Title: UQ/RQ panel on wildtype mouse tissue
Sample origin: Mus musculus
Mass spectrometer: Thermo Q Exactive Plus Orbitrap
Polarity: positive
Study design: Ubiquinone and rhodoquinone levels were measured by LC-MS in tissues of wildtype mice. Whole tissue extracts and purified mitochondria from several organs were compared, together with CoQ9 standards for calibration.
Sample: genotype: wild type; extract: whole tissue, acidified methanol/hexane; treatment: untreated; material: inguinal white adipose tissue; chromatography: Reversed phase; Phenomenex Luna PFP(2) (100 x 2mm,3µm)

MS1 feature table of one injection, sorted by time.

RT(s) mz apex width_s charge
359 836.7 1.2e4 3 -
359 798.7 1.2e4 3 -
359 817.6 1.1e4 10 -
359 609.4 9.1e3 26 -
359 812.6 8.9e3 5 -
360 857.7 3.9e4 9 -
360 644.5 2.9e4 134 -
360 629.5 2.4e4 7 -
360 846.8 2.2e4 4 -
360 862.8 2.0e4 7 -
360 673.5 1.8e4 4 -
360 651.6 1.4e4 6 -
360 665.6 1.4e4 14 -
360 704.5 1.3e4 15 -
360 742.6 1.1e4 33 -
361 784.6 1.1e4 40 -
361 951.8 2.4e4 4 -
361 623.5 1.2e4 4 -
361 626.6 1.2e4 4 -
361 654.5 8.8e3 5 -
362 668.6 3.2e4 4 -
362 621.5 2.3e4 5 -
362 836.7 2.0e4 4 -
362 600.5 1.8e4 11 -
362 714.6 1.1e4 9 -
362 610.6 2.7e4 4 -
362 602.5 2.1e4 5 -
363 657.5 1.9e4 5 -
363 610.2 1.9e4 20 -
363 605.5 1.9e4 6 -
363 831.6 1.4e4 7 -
363 700.5 1.1e4 12 -
363 966.7 1.1e4 9 -
363 698.8 1.0e4 12 -
364 857.7 2.9e4 12 -
364 771.6 1.5e4 7 -
364 946.9 1.4e4 5 -
364 626.6 1.4e4 3 -
364 684.4 1.1e4 7 -
364 704.5 9.9e3 6 -
364 995.7 2.8e4 7 -
364 623.5 2.1e4 3 -
364 766.5 2.1e4 7 -
364 985.7 1.7e4 34 -
364 613.6 1.6e4 2 -
364 675.5 1.3e4 10 -
364 656.5 1.2e4 4 -
364 714.7 9.0e3 17 -
365 920.8 3.1e4 6 -
365 974.8 1.9e4 7 1
365 625.5 1.8e4 6 -
365 892.8 3.5e4 4 -
365 979.8 2.0e4 9 1
365 659.5 1.6e4 4 -
366 666.6 3.1e4 15 1
366 654.6 1.8e4 6 -
366 613.6 1.7e4 4 -
366 662.4 1.3e4 7 -
366 696.6 1.3e4 6 -
366 834.7 1.1e4 6 -
366 824.6 1.0e4 16 -
366 817.5 1.0e4 8 -
366 848.7 9.9e3 10 -
367 837.7 2.7e4 5 1
367 611.6 2.2e4 6 -
367 996.8 1.8e4 7 -
367 626.6 1.7e4 7 -
367 638.6 1.3e4 11 -
367 833.6 1.0e4 14 -
367 692.6 1.0e4 17 -
368 854.7 2.8e4 6 -
368 657.5 2.1e4 6 -
368 656.5 1.5e4 14 -
368 829.6 1.3e4 7 -
368 758.6 1.2e4 12 -
368 943.3 8.6e3 4 -
369 636.6 2.7e4 12 -
369 628.5 2.3e4 14 -
369 832.8 2.3e4 5 1
369 672.5 1.7e4 9 -
369 694.6 1.3e4 6 -
369 811.7 1.3e4 4 -
369 837.7 3.1e4 3 -
369 659.5 1.2e4 4 -
369 806.7 9.6e3 5 -
369 609.6 8.6e3 10 -
370 608.6 1.3e4 4 -
370 696.6 1.2e4 3 -
370 730.7 1.0e4 18 -
370 771.6 1.1e4 10 -
371 624.5 1.0e4 9 -
371 631.6 9.4e3 36 -
372 623.5 2.5e4 6 1
372 654.6 2.4e4 10 1
372 851.7 2.4e4 4 -
372 888.7 1.8e4 20 -
372 616.6 1.8e4 12 -
372 642.6 1.2e4 19 -
372 966.7 1.2e4 6 -
372 758.6 1.1e4 5 -
